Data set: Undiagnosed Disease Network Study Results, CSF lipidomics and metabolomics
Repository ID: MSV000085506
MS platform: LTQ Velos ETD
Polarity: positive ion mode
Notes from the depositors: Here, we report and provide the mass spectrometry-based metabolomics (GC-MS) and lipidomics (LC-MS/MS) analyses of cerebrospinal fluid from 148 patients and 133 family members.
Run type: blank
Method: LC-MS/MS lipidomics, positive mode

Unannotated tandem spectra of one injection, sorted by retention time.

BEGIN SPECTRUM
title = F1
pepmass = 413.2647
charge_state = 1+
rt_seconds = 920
#m/z,I(rel)
170.9230,4
188.9735,4
208.9830,3
223.0830,3
255.0826,3
269.1340,3
283.1532,4
301.0508,100
302.0661,8
328.8910,4
353.0503,4
355.0876,4
395.1821,22
396.2046,3
END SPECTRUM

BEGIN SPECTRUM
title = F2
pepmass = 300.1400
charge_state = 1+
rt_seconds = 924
#m/z,I(rel)
109.0872,9
138.9835,13
151.9863,15
199.1246,16
237.1804,10
244.1533,23
245.0972,10
247.0719,14
254.2357,8
264.2217,14
268.9722,15
272.2235,15
282.0889,34
283.1988,100
END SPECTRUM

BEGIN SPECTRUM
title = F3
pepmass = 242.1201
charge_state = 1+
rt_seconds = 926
#m/z,I(rel)
128.0584,9
129.9196,10
140.1194,29
148.9394,12
166.1603,12
167.0661,13
169.1367,24
182.1577,74
184.1492,11
198.2290,10
200.2404,34
207.1090,8
224.2245,100
225.1423,86
END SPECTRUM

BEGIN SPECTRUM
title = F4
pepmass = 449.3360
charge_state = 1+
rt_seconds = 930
#m/z,I(rel)
109.1003,15
123.1161,16
131.1329,11
154.9746,10
154.9816,9
315.8684,11
328.8336,100
337.2349,38
361.3197,10
395.9571,12
411.8883,10
415.1611,11
END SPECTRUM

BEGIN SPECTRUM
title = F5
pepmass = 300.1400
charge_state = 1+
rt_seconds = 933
#m/z,I(rel)
98.1052,8
169.1060,14
195.0977,20
197.8650,12
208.1832,8
215.0237,8
223.1069,30
239.9429,7
254.2658,15
255.2551,9
256.0072,8
264.2078,25
282.1944,100
283.1906,70
END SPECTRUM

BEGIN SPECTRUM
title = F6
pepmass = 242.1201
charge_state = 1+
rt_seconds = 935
#m/z,I(rel)
80.9392,12
142.1488,14
169.1661,23
182.0944,100
183.1109,22
184.1075,19
193.2288,22
196.0818,24
197.1332,13
199.9656,29
206.0376,19
207.2395,19
224.1089,98
225.0280,62
END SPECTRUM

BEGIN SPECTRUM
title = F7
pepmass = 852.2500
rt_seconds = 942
#m/z,I(rel)
281.1263,12
355.1344,29
356.1668,16
357.1650,23
371.1868,11
372.2516,7
429.1161,6
431.1691,9
445.1451,8
447.1746,8
505.1418,11
579.1622,8
815.9363,15
817.1370,100
END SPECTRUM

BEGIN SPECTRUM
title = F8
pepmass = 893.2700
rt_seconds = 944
#m/z,I(rel)
505.2210,29
694.7430,54
736.8689,45
777.4025,29
808.0468,48
808.9508,100
831.8709,51
833.0483,36
833.9054,34
835.0889,34
857.3972,40
874.4552,68
875.5446,94
876.6224,53
END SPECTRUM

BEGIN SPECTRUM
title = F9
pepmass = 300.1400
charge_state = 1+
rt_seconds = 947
#m/z,I(rel)
110.9985,7
113.1046,6
149.0136,8
168.1066,11
194.1794,9
215.1927,8
218.1762,9
223.1573,7
242.2183,16
254.1445,22
258.1274,10
272.1848,13
282.0723,89
283.1357,100
END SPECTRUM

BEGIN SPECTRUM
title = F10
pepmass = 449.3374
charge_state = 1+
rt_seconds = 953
#m/z,I(rel)
165.0217,7
207.1898,6
290.2644,8
361.2354,6
389.1850,23
391.1946,18
403.1617,9
404.9817,7
407.2478,7
413.1371,12
431.2434,100
432.1503,20
440.2603,25
441.0515,11
END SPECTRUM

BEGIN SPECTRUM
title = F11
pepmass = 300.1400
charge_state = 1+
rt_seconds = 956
#m/z,I(rel)
85.9552,8
186.9705,10
198.0888,17
199.8574,13
212.2051,10
218.2477,12
242.1211,19
247.0155,6
251.3084,8
254.1481,10
258.0951,8
258.7966,7
282.2816,42
283.2671,100
END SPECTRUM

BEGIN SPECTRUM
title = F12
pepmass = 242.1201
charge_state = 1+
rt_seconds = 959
#m/z,I(rel)
109.1236,6
128.0001,8
152.1573,7
156.1209,7
164.1943,11
168.1798,13
178.2117,7
182.0196,30
183.0404,10
184.1304,8
196.2322,10
223.1485,18
224.2062,100
225.2153,33
END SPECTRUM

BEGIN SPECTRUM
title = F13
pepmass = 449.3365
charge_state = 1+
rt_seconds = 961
#m/z,I(rel)
90.0482,10
95.0854,17
100.0925,11
109.1006,17
123.1163,33
128.9521,13
156.1559,10
205.9797,11
213.7823,10
312.2343,12
328.8340,100
337.2332,21
431.3618,15
END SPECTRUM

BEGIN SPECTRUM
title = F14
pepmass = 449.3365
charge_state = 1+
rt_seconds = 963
#m/z,I(rel)
179.0431,6
218.0700,7
291.0925,10
305.1789,7
335.3297,6
359.2747,11
365.1370,8
389.3431,28
391.3478,11
403.2862,6
413.2766,10
431.2755,100
432.2774,11
440.4082,10
END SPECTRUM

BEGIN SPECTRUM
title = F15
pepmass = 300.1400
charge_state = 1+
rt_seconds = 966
#m/z,I(rel)
124.9982,6
148.9333,7
171.0197,23
200.1257,9
212.1384,7
214.0506,12
237.0973,6
240.2097,17
252.2229,6
258.2733,21
265.2093,20
266.2018,24
282.1638,58
283.1131,100
END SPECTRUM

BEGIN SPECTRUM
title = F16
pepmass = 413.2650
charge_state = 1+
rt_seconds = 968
#m/z,I(rel)
170.9590,5
189.0362,4
301.0962,100
302.0318,9
313.0935,2
328.9069,3
353.1241,3
353.9657,3
395.2035,11
396.2355,3
END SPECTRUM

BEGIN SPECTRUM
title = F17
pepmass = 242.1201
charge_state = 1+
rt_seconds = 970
#m/z,I(rel)
111.0435,9
115.0599,10
142.0905,11
162.0941,8
169.0479,28
172.1221,11
181.0860,9
182.0257,52
183.0540,42
186.2247,12
195.9818,33
200.0104,16
224.1312,100
225.1449,65
END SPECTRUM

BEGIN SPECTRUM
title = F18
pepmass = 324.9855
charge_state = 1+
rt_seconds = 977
#m/z,I(rel)
122.9382,11
125.0200,6
181.1801,9
195.1404,13
211.1223,6
237.1330,15
251.1130,7
261.2249,9
263.2261,8
265.1066,22
267.2418,16
306.2615,19
307.1851,100
308.2881,8
END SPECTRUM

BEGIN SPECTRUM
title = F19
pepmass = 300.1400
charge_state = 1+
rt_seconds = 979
#m/z,I(rel)
140.1685,5
152.9987,5
195.9447,4
209.1509,5
211.1747,6
237.7705,5
241.1332,4
244.2809,10
254.2781,5
256.9906,15
258.1671,5
259.0172,12
282.3296,31
283.1954,100
END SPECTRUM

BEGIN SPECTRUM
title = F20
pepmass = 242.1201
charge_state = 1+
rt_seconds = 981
#m/z,I(rel)
108.0172,11
151.0394,14
153.0453,11
154.0306,11
168.0303,18
169.2151,24
182.0012,82
183.1728,14
196.1255,42
199.9747,61
206.1055,19
214.2253,29
224.0580,100
225.1100,43
END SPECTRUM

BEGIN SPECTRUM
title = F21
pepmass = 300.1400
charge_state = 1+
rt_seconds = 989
#m/z,I(rel)
155.9400,8
162.0167,11
176.1251,10
195.1247,16
212.1275,24
232.1907,10
240.0156,28
240.9349,12
253.1605,10
254.2191,10
256.1211,9
258.2267,20
282.2373,39
283.0565,100
END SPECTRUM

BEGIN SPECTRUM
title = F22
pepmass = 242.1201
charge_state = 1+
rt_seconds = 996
#m/z,I(rel)
83.1173,14
156.0933,10
168.0487,10
179.9980,24
182.0455,62
184.0636,16
185.2374,16
196.2178,16
200.0073,24
206.0513,10
206.9282,15
214.1199,22
224.0833,100
225.1194,61
END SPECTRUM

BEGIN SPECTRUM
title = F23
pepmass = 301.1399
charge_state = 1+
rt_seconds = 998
#m/z,I(rel)
109.1263,2
169.1875,3
215.2497,2
215.9971,2
227.1629,6
240.2349,100
241.0906,5
242.9603,3
245.1239,11
259.2235,4
265.2379,4
283.2646,14
284.2749,5
END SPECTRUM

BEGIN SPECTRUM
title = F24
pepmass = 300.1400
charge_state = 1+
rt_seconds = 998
#m/z,I(rel)
118.0901,8
151.9707,10
167.8806,40
171.1169,7
177.1695,9
199.1947,10
200.1616,7
233.1847,9
240.0752,50
241.0749,16
245.1342,23
247.9848,10
281.2314,9
283.1942,100
END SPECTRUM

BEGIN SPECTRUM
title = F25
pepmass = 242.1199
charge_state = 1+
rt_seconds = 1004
#m/z,I(rel)
140.0797,12
149.0066,10
154.9987,11
169.0679,10
170.1270,13
182.1550,94
183.0312,28
196.1307,9
197.1524,11
198.1052,8
200.1249,64
224.1303,100
225.0898,87
239.0209,18
END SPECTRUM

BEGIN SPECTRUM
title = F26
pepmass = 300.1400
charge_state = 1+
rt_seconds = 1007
#m/z,I(rel)
98.0188,6
112.0279,8
148.9606,11
154.1367,7
168.1695,6
186.0061,19
191.0092,7
195.1534,6
226.2398,14
264.9132,26
272.0505,8
282.2494,21
283.3144,68
300.1387,100
END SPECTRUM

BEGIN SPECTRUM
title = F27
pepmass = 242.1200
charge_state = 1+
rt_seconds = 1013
#m/z,I(rel)
126.0478,19
138.8947,19
154.1590,31
169.1233,28
182.1019,100
185.0169,22
194.1736,17
196.1310,34
197.2038,19
198.1053,18
206.2299,27
214.1580,17
224.1872,84
225.1949,70
END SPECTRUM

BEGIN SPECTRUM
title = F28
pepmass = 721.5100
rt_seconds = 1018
#m/z,I(rel)
101.9222,7
190.9312,7
318.3694,7
337.9140,7
357.1459,12
371.1584,14
400.1545,7
447.0115,8
493.2523,8
549.3109,47
605.3740,97
619.7216,7
626.3926,7
661.4357,100
END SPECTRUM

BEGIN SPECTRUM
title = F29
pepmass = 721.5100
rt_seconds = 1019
#m/z,I(rel)
549.6165,3
591.0922,3
605.4498,4
636.1577,11
637.1378,8
647.3834,3
661.4102,100
665.4261,14
679.8518,3
685.3882,3
686.5453,3
702.6724,5
703.6064,14
704.5133,4
END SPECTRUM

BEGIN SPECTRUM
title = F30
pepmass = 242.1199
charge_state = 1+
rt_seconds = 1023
#m/z,I(rel)
96.0839,8
122.1179,9
153.1708,10
157.0855,18
168.2042,7
179.0553,14
182.0648,73
183.0881,22
184.0706,13
196.2109,31
205.1865,8
212.0631,23
224.1517,100
225.1542,44
END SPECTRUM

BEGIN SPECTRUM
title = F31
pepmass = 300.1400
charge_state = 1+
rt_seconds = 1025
#m/z,I(rel)
114.0759,6
152.0736,6
165.0335,4
174.0622,4
177.1218,5
197.1018,6
239.9902,7
241.0250,6
243.1436,6
254.1587,16
265.2025,7
282.2611,19
283.1695,83
300.1420,100
END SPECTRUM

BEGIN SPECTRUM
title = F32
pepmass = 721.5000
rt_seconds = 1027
#m/z,I(rel)
137.0568,6
328.8332,6
357.1470,6
371.1652,9
444.9684,5
490.3330,5
493.2502,11
542.6490,5
549.3120,60
605.3741,98
608.7410,5
661.4370,100
679.6195,5
705.5157,5
END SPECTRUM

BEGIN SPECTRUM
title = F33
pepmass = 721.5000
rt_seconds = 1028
#m/z,I(rel)
584.8803,3
605.3191,6
633.2762,3
635.7332,8
636.3550,10
637.1021,5
661.3752,100
665.3816,19
675.5614,4
684.8688,3
685.6083,5
702.0485,4
703.3994,15
704.3865,5
END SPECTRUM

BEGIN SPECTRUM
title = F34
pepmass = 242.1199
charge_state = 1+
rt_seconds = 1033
#m/z,I(rel)
81.0329,15
98.0790,10
142.1020,11
154.0744,15
166.1225,16
169.1878,27
182.1107,46
184.1597,13
196.1658,27
200.1745,24
207.0773,8
214.2447,28
224.1666,100
225.1415,33
END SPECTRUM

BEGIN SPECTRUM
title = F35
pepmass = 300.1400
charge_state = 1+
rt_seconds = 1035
#m/z,I(rel)
70.0779,7
126.9930,8
136.9910,5
151.9381,9
161.1789,6
193.1783,6
225.0434,6
240.0197,18
242.2819,6
258.2164,23
265.0534,6
281.9019,30
283.1016,46
300.1383,100
END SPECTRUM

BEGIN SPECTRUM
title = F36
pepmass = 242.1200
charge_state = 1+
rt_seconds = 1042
#m/z,I(rel)
81.0229,14
124.1559,9
164.2122,13
165.2004,12
166.1599,8
169.1680,9
171.1780,9
182.1365,47
184.0584,18
200.0943,26
206.1582,11
214.2279,12
224.2105,100
225.2556,40
END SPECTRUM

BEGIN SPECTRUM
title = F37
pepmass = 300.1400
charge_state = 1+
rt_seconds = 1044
#m/z,I(rel)
168.0823,8
187.1476,6
195.1846,3
196.9352,4
199.2060,10
218.0504,3
226.0399,8
228.1242,4
240.0519,5
264.2437,9
265.1471,9
273.1100,4
282.2543,43
283.1084,100
END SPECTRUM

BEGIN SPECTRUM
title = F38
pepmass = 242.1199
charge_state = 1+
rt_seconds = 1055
#m/z,I(rel)
98.1137,6
111.9520,7
154.0390,10
169.0458,20
171.1026,8
181.2173,6
182.0326,69
183.2107,6
196.0972,17
199.1955,8
200.1000,12
223.1329,9
224.0395,72
225.0585,100
END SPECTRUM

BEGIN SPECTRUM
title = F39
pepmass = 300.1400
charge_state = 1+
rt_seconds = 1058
#m/z,I(rel)
142.1703,11
168.0143,9
177.1905,11
194.1014,15
215.1790,12
226.1089,13
227.1773,14
236.2429,12
236.8952,10
240.9607,15
264.1739,17
282.2857,67
283.2452,100
290.8742,19
END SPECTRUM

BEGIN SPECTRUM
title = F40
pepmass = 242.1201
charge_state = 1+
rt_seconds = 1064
#m/z,I(rel)
81.0904,7
96.0042,7
164.1637,7
169.2079,26
182.1550,74
183.0891,16
184.1829,10
196.2408,25
200.1501,33
201.1453,9
215.2597,10
223.1363,13
224.1937,100
225.1068,41
END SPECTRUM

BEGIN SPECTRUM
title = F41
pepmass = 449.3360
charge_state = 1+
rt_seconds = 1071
#m/z,I(rel)
109.1007,24
242.8269,14
328.8331,100
351.8895,16
376.7068,15
388.3400,16
428.5266,15
END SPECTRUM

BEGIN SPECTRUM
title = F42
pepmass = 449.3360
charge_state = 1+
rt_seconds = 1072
#m/z,I(rel)
137.0580,5
277.3459,5
335.1621,5
361.3008,11
365.1668,6
387.1673,10
389.3005,28
391.2176,5
392.2529,12
413.3936,19
421.4144,7
431.3361,100
432.2766,13
440.5105,20
END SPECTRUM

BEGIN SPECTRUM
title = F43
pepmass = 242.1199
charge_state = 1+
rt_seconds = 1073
#m/z,I(rel)
94.9434,27
109.1324,8
124.9861,7
165.0962,10
169.0882,10
179.0922,12
180.9386,22
182.0667,100
183.1240,20
184.1862,9
186.1777,7
200.0725,42
224.0533,94
225.1095,38
END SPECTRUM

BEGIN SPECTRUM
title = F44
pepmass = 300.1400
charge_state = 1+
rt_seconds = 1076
#m/z,I(rel)
99.0312,6
99.9592,7
145.0299,8
195.1172,9
200.1005,11
215.0453,18
240.1033,8
241.1662,11
242.2467,8
246.8539,6
254.2056,11
265.2043,13
282.0704,85
283.0602,100
END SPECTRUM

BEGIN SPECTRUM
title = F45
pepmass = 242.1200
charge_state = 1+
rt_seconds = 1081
#m/z,I(rel)
101.0288,10
121.1216,8
124.0380,9
169.1109,13
182.0377,100
183.1493,12
196.2085,24
197.1986,11
199.0161,9
200.1342,26
206.0834,16
210.1113,14
224.2377,93
225.1823,19
END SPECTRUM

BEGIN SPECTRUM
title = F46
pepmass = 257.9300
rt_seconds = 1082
#m/z,I(rel)
117.1162,5
141.0531,6
144.9958,4
163.1815,7
195.0883,8
198.1017,8
214.2259,5
215.0272,15
223.0410,6
226.1961,4
229.2330,12
239.1411,18
240.2376,43
241.1238,100
END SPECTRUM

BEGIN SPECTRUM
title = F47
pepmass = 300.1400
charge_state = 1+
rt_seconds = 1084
#m/z,I(rel)
107.9139,5
123.1145,15
136.0871,7
230.2579,9
239.1057,13
240.2563,51
241.0862,18
242.1965,12
245.2064,15
254.2917,8
264.1830,16
265.2801,9
282.3111,59
283.1615,100
END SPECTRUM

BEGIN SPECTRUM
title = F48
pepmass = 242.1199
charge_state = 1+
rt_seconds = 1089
#m/z,I(rel)
81.0318,11
108.9889,13
122.9618,11
127.8602,11
138.1460,13
169.0146,11
181.2081,23
182.1996,78
196.0330,35
200.0970,39
207.1726,14
224.2733,100
225.1357,55
225.8224,12
END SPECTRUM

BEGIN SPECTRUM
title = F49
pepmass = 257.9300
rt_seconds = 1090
#m/z,I(rel)
100.1064,8
129.0542,12
166.0644,8
167.1106,16
183.1086,14
193.9543,9
198.0037,19
199.2141,9
214.0709,8
215.0468,13
222.9121,19
239.2908,13
240.1729,48
241.1519,100
END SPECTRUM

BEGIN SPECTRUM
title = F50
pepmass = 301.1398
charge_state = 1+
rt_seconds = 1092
#m/z,I(rel)
151.1774,5
181.0521,5
209.0334,7
210.0470,4
222.9440,7
227.0537,6
240.2655,100
241.1024,6
245.0920,9
259.0349,6
260.0764,7
273.0798,8
283.0105,9
283.8798,7
END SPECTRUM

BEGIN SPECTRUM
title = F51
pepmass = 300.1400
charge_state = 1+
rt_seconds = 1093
#m/z,I(rel)
102.1381,25
106.0393,16
151.1035,15
223.0399,21
225.0850,15
226.0982,38
240.0757,43
241.9712,14
259.0657,16
264.1721,31
265.1480,67
281.1729,19
282.2934,94
283.3015,100
END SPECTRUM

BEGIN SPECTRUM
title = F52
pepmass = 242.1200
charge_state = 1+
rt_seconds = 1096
#m/z,I(rel)
85.0919,14
91.0544,18
106.0516,23
124.1431,23
126.0865,10
148.9363,12
166.1626,12
182.1120,100
184.1826,24
200.0883,64
200.7653,14
214.2313,19
224.2065,94
225.1275,53
END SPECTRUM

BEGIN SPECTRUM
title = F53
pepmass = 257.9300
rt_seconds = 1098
#m/z,I(rel)
129.1004,13
137.8398,7
139.1693,7
147.1316,18
198.0969,12
211.0763,7
215.1179,10
216.0891,7
225.2387,7
230.1870,6
239.2777,12
240.0938,55
241.1997,100
241.8894,9
END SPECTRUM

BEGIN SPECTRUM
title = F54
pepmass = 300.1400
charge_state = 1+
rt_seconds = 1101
#m/z,I(rel)
114.0481,23
168.2036,21
179.1400,7
181.0747,14
202.0606,12
204.9333,7
212.2121,19
218.1726,7
224.1301,10
240.1217,100
256.0162,12
269.2004,23
282.2018,94
283.2151,53
END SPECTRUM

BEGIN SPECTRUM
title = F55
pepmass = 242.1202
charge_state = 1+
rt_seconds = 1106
#m/z,I(rel)
139.9011,13
143.8758,11
167.1044,10
168.9279,10
172.1616,8
182.0170,45
183.1737,12
184.1285,23
196.1297,24
197.8964,8
206.1952,24
223.0878,19
224.0660,100
225.1292,18
END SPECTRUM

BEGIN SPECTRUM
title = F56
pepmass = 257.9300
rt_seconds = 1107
#m/z,I(rel)
175.0937,6
180.0941,6
197.0727,26
198.0182,16
212.2484,16
213.2031,11
213.9410,12
215.0146,17
216.0407,13
223.2836,8
229.0939,9
239.2015,12
240.1266,49
241.1092,100
END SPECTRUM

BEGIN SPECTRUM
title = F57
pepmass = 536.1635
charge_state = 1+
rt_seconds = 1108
#m/z,I(rel)
147.0655,17
149.0447,46
167.0554,5
221.0842,14
223.0635,11
239.0948,4
281.0508,100
299.0613,64
326.9655,13
341.0173,16
344.9760,14
359.0284,10
415.0364,53
503.1066,3
END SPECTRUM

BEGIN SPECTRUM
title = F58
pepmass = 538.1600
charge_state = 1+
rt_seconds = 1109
#m/z,I(rel)
147.0654,28
149.0446,70
151.0414,18
221.0839,15
281.0508,84
282.0510,41
283.0479,100
299.0610,55
300.0614,27
301.0586,59
328.9627,18
343.0150,21
346.9739,18
417.0340,86
END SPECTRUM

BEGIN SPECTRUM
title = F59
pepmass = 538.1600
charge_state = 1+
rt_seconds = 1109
#m/z,I(rel)
281.0497,9
282.0399,5
283.0537,11
298.9745,2
301.0102,2
504.2570,4
505.0718,40
521.0396,100
END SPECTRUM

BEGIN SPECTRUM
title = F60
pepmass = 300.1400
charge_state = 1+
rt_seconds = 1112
#m/z,I(rel)
101.0962,16
150.0566,27
170.0895,16
188.0032,16
199.0431,19
236.8988,16
240.1210,58
241.1282,11
247.2937,16
255.0588,11
258.1406,34
272.0291,14
281.9672,100
283.1175,78
END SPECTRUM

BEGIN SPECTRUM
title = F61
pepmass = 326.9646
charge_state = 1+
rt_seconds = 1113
#m/z,I(rel)
98.9839,2
105.0330,1
133.0861,1
137.0230,1
174.9917,1
215.0700,7
233.0355,1
249.1513,1
311.9409,1
326.9649,100
END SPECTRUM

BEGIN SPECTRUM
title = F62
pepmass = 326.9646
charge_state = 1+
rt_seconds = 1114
#m/z,I(rel)
123.0632,23
133.0340,37
137.0830,26
177.1149,18
197.2348,20
239.2974,23
250.9645,65
253.1000,43
265.1593,18
266.1553,19
267.2555,51
285.0362,16
308.3478,57
309.2447,100
END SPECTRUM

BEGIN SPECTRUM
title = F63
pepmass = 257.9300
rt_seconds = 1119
#m/z,I(rel)
90.1058,11
103.0046,9
113.0597,9
197.2273,10
198.1081,10
212.1132,17
213.1055,16
214.8696,14
216.1467,14
228.0887,10
229.9563,18
239.1182,16
240.0880,73
241.1566,100
END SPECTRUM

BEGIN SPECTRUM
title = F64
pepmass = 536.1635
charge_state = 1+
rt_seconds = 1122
#m/z,I(rel)
147.0655,16
149.0446,46
167.0551,5
221.0840,14
223.0634,10
239.0949,4
281.0508,100
299.0612,63
326.9655,12
341.0173,16
344.9761,17
359.0282,10
415.0364,54
503.1079,4
END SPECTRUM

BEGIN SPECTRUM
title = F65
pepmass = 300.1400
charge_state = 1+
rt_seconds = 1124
#m/z,I(rel)
97.0646,9
114.0514,13
118.0878,8
129.0874,12
153.1635,6
184.7879,8
193.1330,27
209.1501,6
218.1685,11
237.0883,8
245.0735,8
254.2711,11
282.2188,100
283.1502,79
END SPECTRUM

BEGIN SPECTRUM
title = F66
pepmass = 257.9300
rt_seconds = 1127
#m/z,I(rel)
115.0192,8
132.9832,15
146.8838,7
170.1812,9
182.9757,7
186.0010,11
187.2286,7
197.1628,13
198.0673,13
214.9859,8
229.1468,14
239.0836,17
240.1702,26
241.1002,100
END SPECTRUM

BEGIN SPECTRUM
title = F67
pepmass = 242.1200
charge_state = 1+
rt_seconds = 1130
#m/z,I(rel)
83.1189,21
108.0119,11
138.1408,11
142.0454,21
150.0855,12
163.1226,10
169.1096,9
182.1004,60
196.1885,9
200.2283,23
206.1460,16
224.1477,100
225.0822,58
240.2609,9
END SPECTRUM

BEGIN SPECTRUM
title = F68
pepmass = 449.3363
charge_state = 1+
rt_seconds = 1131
#m/z,I(rel)
237.1799,7
295.2140,7
309.0766,7
361.3673,10
364.0233,14
387.2570,7
389.3536,32
391.3524,14
403.4233,14
404.9251,10
413.2721,11
431.3417,100
432.2641,20
440.1254,19
END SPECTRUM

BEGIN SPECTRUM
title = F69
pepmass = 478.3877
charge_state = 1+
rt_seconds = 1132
#m/z,I(rel)
241.0486,10
347.1970,10
349.1512,17
357.0316,19
391.1447,17
392.9420,18
393.8255,11
404.1962,10
418.1878,21
419.1722,25
420.2063,13
443.2516,12
460.3439,100
461.2775,56
END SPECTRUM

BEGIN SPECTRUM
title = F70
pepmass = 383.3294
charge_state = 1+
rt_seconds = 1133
#m/z,I(rel)
163.0773,5
196.8878,5
211.1061,6
253.1153,7
301.1634,13
322.6892,5
323.3396,16
324.2590,5
325.2190,5
327.1880,10
337.3421,6
365.2782,75
366.2639,8
383.3239,100
END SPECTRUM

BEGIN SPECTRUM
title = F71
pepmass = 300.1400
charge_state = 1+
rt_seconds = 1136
#m/z,I(rel)
86.1031,9
139.1289,17
166.0831,22
179.0591,25
213.7699,18
219.2577,9
240.1640,43
241.1388,9
253.2918,8
254.1049,11
268.1049,30
272.2670,10
282.1817,97
283.1892,100
END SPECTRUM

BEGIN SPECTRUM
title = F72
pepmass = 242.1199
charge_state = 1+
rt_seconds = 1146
#m/z,I(rel)
81.1138,7
111.0931,13
127.9928,5
134.1074,5
146.1768,5
153.0345,12
182.0657,70
183.0005,10
184.0364,11
200.1393,23
206.2154,25
214.2610,31
224.1926,100
225.2011,29
END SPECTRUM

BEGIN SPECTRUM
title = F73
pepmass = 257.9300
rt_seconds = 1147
#m/z,I(rel)
103.0580,10
123.0898,9
129.1168,11
144.9825,6
170.2143,8
197.0868,18
198.0941,13
199.0733,10
212.0197,12
213.1782,15
215.1682,8
239.2203,12
240.2276,49
241.1913,100
END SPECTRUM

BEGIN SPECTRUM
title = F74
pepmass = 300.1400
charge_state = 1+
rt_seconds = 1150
#m/z,I(rel)
165.0271,15
173.9953,9
200.1590,10
212.0905,11
215.0959,16
226.0768,10
240.0584,8
241.0433,15
243.2816,10
256.2509,12
271.1521,13
282.2686,100
283.2393,66
289.1030,14
END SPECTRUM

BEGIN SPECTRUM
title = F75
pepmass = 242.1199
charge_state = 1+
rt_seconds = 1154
#m/z,I(rel)
99.9580,6
113.1167,7
125.0956,9
157.0618,8
164.1640,15
182.0923,75
183.1991,15
197.1597,14
200.0830,8
205.0722,7
207.1341,13
223.2361,26
224.1323,100
225.0891,50
END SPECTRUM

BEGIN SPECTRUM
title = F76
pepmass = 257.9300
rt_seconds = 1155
#m/z,I(rel)
183.0284,6
185.0833,6
197.1742,12
199.1524,8
210.0324,8
212.0969,14
215.0606,7
215.9506,11
220.2567,7
220.9545,7
230.1578,29
239.0552,25
240.0828,88
241.0562,100
END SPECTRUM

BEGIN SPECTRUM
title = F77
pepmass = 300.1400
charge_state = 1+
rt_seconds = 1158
#m/z,I(rel)
93.0602,7
95.0895,11
98.0931,7
112.8472,6
121.1098,10
159.0713,7
167.0737,8
168.0907,5
178.9984,5
242.0655,14
265.0786,17
270.1908,8
282.1991,54
283.2223,100
END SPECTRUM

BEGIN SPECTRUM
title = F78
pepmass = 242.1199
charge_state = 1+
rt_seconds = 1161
#m/z,I(rel)
80.9154,15
121.0694,17
160.1668,11
169.0466,34
182.1466,67
183.1239,8
184.1099,9
198.1429,12
200.1245,12
210.2283,8
211.1410,9
214.2058,12
224.2020,100
225.1558,84
END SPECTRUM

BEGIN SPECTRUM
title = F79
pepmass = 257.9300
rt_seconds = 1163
#m/z,I(rel)
128.1292,9
168.1389,7
175.2226,6
193.8275,7
197.0722,20
198.2328,11
199.1883,14
212.2013,12
213.0578,8
229.2294,14
230.1833,11
239.1040,17
240.1502,48
241.0772,100
END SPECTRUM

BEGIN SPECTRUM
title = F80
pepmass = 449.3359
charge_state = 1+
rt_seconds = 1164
#m/z,I(rel)
95.0850,27
109.1007,39
123.1159,44
187.9484,21
237.9934,23
258.7162,23
328.8340,100
337.9156,24
430.4549,23
431.3196,35
447.0166,25
END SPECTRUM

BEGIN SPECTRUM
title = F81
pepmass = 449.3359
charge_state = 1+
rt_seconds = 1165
#m/z,I(rel)
219.1211,6
319.2018,7
335.1565,6
361.2263,10
375.2975,8
389.3058,20
391.2153,10
403.2901,9
405.4007,8
407.7307,8
413.2494,8
431.2698,100
432.1567,12
440.4017,8
END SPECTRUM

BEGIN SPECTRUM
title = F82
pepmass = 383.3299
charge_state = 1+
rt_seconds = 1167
#m/z,I(rel)
156.9662,9
175.1039,7
177.1283,7
252.9948,15
271.1857,9
295.1133,8
301.1382,10
309.1106,7
323.2387,23
324.0701,7
327.0456,16
347.2332,8
365.2179,100
366.2126,9
END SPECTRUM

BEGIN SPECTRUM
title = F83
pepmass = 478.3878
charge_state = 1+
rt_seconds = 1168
#m/z,I(rel)
343.2786,17
349.2984,29
357.0291,15
391.0970,15
393.1427,15
393.9531,14
405.2448,17
418.3589,31
419.3181,37
420.1963,17
421.2043,15
443.3681,14
460.3325,100
461.3665,61
END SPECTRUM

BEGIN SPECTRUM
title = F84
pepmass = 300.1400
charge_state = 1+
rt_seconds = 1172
#m/z,I(rel)
140.0581,47
166.1691,24
171.0813,26
186.0061,16
208.1862,23
215.0399,17
226.2715,33
239.2827,19
240.1698,60
249.2083,20
254.0801,45
265.2243,20
282.3023,100
283.2044,88
END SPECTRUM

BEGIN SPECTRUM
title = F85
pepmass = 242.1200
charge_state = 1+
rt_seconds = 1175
#m/z,I(rel)
125.1152,14
160.1036,13
168.0096,12
169.0073,21
182.1263,85
183.0106,11
189.2085,16
196.1313,23
197.0319,18
200.2030,12
207.0959,33
214.2061,12
224.1342,100
225.1389,16
END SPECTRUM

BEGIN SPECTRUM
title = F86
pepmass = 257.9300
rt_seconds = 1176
#m/z,I(rel)
138.0993,6
146.0094,7
158.1583,5
163.1456,5
168.1006,7
209.9370,6
215.0741,11
216.1275,7
223.0613,8
229.0856,11
230.1970,6
239.1527,19
240.1721,40
241.1423,100
END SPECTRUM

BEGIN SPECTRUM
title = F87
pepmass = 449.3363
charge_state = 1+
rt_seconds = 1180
#m/z,I(rel)
125.0060,6
137.0781,6
265.1527,7
291.1356,6
361.2853,16
375.2832,9
387.3509,7
389.1812,30
391.1365,15
403.2128,12
405.2802,9
413.2445,6
431.2531,100
432.2587,17
END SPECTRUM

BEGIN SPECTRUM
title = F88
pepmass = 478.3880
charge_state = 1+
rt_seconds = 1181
#m/z,I(rel)
343.1633,22
347.0959,15
349.2860,16
357.0815,21
390.3544,12
392.9877,15
393.8693,17
405.3221,14
418.3256,23
419.1800,18
420.2621,18
460.3681,100
461.2371,38
478.3899,50
END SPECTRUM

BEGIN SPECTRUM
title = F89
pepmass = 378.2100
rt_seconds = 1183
#m/z,I(rel)
97.0645,46
99.0432,54
101.0598,35
123.0801,42
126.8571,33
131.0714,41
154.8520,40
157.0720,33
262.0461,100
270.2051,36
273.7442,37
279.0541,56
280.0556,88
285.7529,33
END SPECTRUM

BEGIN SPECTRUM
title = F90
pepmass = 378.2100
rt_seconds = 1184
#m/z,I(rel)
97.0090,22
99.0581,24
101.1087,19
111.0550,20
115.0738,20
123.0748,20
140.9620,19
248.1818,23
292.8989,34
318.0540,20
337.1745,31
355.2135,25
360.1934,100
361.0997,65
END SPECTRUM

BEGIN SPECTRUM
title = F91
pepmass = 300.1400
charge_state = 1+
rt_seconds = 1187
#m/z,I(rel)
99.0308,14
127.0209,13
149.9892,11
168.0664,15
173.1048,17
199.1027,20
226.0568,11
236.2766,27
241.1367,42
264.1761,21
265.2662,17
272.8802,13
282.2625,91
283.2235,100
END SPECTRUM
